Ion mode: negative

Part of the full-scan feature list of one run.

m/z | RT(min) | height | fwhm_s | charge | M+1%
1144.860 | 17.13 | 2.8e1 | 3 | - | -
945.701 | 17.13 | 2.2e1 | 6 | - | -
873.671 | 17.14 | 6.0e1 | 7 | - | -
982.812 | 17.14 | 5.5e1 | 9 | - | -
930.702 | 17.14 | 5.1e1 | 21 | - | -
1132.868 | 17.14 | 4.8e1 | 5 | - | -
713.195 | 17.14 | 2.5e1 | 4 | - | -
714.517 | 17.14 | 2.3e1 | 4 | - | -
1022.765 | 17.14 | 1.9e1 | 5 | - | -
806.634 | 17.15 | 5.9e1 | 24 | - | -
1282.951 | 17.15 | 3.4e1 | 5 | - | -
1213.913 | 17.15 | 3.3e1 | 5 | - | -
263.173 | 17.15 | 1.9e1 | 4 | - | -
1285.985 | 17.15 | 1.6e1 | 4 | - | -
627.466 | 17.16 | 5.2e1 | 7 | - | -
199.855 | 17.16 | 4.2e1 | 8 | - | -
1179.860 | 17.16 | 3.7e1 | 4 | 1 | 78
1352.015 | 17.16 | 3.6e1 | 8 | - | -
114.942 | 17.16 | 2.4e1 | 6 | - | -
921.665 | 17.16 | 2.3e1 | 4 | - | -
926.699 | 17.16 | 2.1e1 | 4 | - | -
763.583 | 17.17 | 6.0e1 | 13 | - | -
1153.871 | 17.17 | 4.3e1 | 5 | - | -
996.761 | 17.17 | 3.8e1 | 4 | - | -
719.486 | 17.17 | 3.8e1 | 9 | - | -
1176.888 | 17.17 | 3.3e1 | 7 | - | -
912.760 | 17.17 | 2.6e1 | 4 | - | -
1023.800 | 17.17 | 1.9e1 | 4 | - | -
999.800 | 17.17 | 5.3e1 | 8 | - | -
1058.805 | 17.17 | 2.7e1 | 5 | - | -
996.783 | 17.17 | 2.7e1 | 4 | - | -
1015.790 | 17.17 | 2.2e1 | 5 | - | -
861.569 | 17.17 | 1.9e1 | 6 | - | -
1123.861 | 17.18 | 5.5e1 | 8 | - | -
641.435 | 17.18 | 4.1e1 | 5 | - | -
144.930 | 17.18 | 3.6e1 | 5 | - | -
1162.867 | 17.19 | 5.6e1 | 5 | - | -
1064.805 | 17.19 | 4.8e1 | 12 | - | -
1011.801 | 17.19 | 4.6e1 | 11 | - | -
1013.812 | 17.19 | 3.6e1 | 5 | - | -
